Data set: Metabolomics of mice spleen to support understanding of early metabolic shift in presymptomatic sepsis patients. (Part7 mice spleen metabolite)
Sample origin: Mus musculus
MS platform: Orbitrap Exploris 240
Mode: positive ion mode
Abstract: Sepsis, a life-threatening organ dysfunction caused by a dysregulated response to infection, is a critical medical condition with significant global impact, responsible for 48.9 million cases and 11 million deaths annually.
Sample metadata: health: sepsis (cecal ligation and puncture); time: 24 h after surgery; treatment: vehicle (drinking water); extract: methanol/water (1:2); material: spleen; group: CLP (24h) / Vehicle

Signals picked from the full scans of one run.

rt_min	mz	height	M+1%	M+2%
7.69	163.075	9.3e5	-	-
7.69	384.296	6.0e5	-	-
7.69	239.128	2.7e5	-	-
7.70	257.211	2.9e5	-	-
7.70	682.291	2.5e5	-	-
7.70	123.117	2.3e5	-	-
7.71	259.238	1.7e6	-	-
7.72	266.173	2.2e6	-	-
7.72	217.122	8.9e5	-	-
7.72	267.195	5.1e5	-	-
7.72	200.165	4.4e5	-	-
7.72	198.185	4.0e5	-	-
7.72	183.138	2.6e5	-	-
7.73	495.224	1.3e6	-	-
7.73	299.062	9.2e5	-	-
7.75	378.212	1.2e6	-	-
7.75	795.105	9.5e5	-	-
7.75	304.176	7.6e5	-	-
7.75	113.060	7.5e5	-	-
7.75	749.418	5.0e5	-	-
7.75	199.180	4.0e5	-	-
7.75	233.117	3.6e5	-	-
7.76	266.152	2.3e6	15	-
7.76	107.049	1.8e6	-	-
7.76	149.023	1.5e6	-	-
7.76	177.055	1.5e6	-	-
7.76	243.195	1.4e6	-	-
7.76	298.178	1.3e6	-	-
7.76	242.212	1.1e6	-	-
7.76	227.212	8.2e5	-	-
7.76	95.085	7.9e5	-	-
7.76	249.148	4.1e5	-	-
7.76	246.222	4.0e5	-	-
7.76	382.837	2.9e5	-	-
7.76	808.512	2.8e5	-	-
7.77	821.594	7.2e5	-	-
7.77	763.122	6.7e5	-	-
7.77	821.669	6.4e5	-	-
7.77	821.826	5.0e5	-	-
7.77	151.148	3.6e5	-	-
